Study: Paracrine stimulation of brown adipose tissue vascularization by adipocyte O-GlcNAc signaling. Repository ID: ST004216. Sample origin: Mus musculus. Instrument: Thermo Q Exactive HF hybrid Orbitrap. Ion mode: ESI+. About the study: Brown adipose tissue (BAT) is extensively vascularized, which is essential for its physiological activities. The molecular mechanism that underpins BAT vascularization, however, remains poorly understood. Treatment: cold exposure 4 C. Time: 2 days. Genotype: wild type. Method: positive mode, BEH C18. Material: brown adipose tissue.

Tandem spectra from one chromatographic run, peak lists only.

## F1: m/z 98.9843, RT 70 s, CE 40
<pre>
98.984 100
</pre>

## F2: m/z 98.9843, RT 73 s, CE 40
<pre>
98.984 100
</pre>

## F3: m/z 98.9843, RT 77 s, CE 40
<pre>
98.984 100
</pre>

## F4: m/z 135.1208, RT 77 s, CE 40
<pre>
89.115 100
</pre>

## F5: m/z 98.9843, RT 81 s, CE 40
<pre>
57.935 1
98.984 100
</pre>

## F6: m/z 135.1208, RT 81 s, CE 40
<pre>
89.115 100
</pre>

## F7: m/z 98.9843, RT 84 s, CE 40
<pre>
57.935 1
98.984 100
</pre>

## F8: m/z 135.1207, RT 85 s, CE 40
<pre>
89.115 100
135.121 2
</pre>

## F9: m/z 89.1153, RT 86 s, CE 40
<pre>
56.908 4
60.958 6
65.014 6
72.089 6
89.115 100
</pre>

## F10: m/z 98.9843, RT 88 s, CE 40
<pre>
57.935 1
98.984 100
</pre>

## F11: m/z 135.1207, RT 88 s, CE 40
<pre>
89.115 100
</pre>

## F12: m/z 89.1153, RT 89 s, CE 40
<pre>
60.958 7
72.089 8
89.115 100
</pre>

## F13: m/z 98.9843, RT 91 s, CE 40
<pre>
57.935 1
98.984 100
</pre>

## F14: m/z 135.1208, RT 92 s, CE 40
<pre>
89.115 100
135.121 2
</pre>

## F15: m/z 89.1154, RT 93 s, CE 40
<pre>
60.958 6
61.065 4
66.021 4
68.952 5
72.089 6
89.115 100
</pre>

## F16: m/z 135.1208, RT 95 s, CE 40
<pre>
89.115 100
</pre>

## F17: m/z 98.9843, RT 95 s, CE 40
<pre>
57.935 2
98.984 100
</pre>

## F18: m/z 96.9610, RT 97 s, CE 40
<pre>
55.935 100
69.034 6
</pre>

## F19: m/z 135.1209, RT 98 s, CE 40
<pre>
89.115 100
</pre>

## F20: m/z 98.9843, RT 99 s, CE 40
<pre>
57.935 2
98.984 100
</pre>

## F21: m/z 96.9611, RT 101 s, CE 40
<pre>
55.935 100
69.034 4
</pre>

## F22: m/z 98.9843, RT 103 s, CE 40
<pre>
57.935 2
98.984 100
</pre>

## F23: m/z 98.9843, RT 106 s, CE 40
<pre>
57.935 3
98.984 100
</pre>

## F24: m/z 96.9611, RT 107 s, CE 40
<pre>
55.935 100
69.034 3
</pre>

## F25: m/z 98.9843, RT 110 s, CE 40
<pre>
57.935 3
98.984 100
</pre>

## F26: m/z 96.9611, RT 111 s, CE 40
<pre>
55.935 100
69.034 3
</pre>

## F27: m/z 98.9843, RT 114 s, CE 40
<pre>
57.935 3
98.984 100
</pre>

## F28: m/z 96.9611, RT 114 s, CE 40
<pre>
55.935 100
69.034 4
</pre>

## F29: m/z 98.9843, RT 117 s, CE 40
<pre>
57.935 3
98.984 100
</pre>

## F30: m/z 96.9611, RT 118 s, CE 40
<pre>
55.935 100
69.034 3
</pre>

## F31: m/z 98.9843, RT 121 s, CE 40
<pre>
57.935 4
98.984 100
</pre>

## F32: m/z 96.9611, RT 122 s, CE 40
<pre>
55.935 100
69.034 3
</pre>

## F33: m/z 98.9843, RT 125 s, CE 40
<pre>
57.935 4
98.984 100
</pre>

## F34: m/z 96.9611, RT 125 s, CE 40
<pre>
55.935 100
69.034 3
</pre>

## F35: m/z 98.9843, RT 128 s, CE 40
<pre>
57.935 4
98.984 100
</pre>

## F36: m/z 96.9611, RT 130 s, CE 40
<pre>
55.935 100
69.034 3
</pre>

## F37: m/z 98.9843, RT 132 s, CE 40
<pre>
57.935 5
98.984 100
</pre>

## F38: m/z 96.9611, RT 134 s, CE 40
<pre>
55.935 100
69.034 3
</pre>

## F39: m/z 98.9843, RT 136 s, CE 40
<pre>
57.935 5
98.984 100
</pre>

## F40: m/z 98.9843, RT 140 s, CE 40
<pre>
57.935 5
98.984 100
</pre>
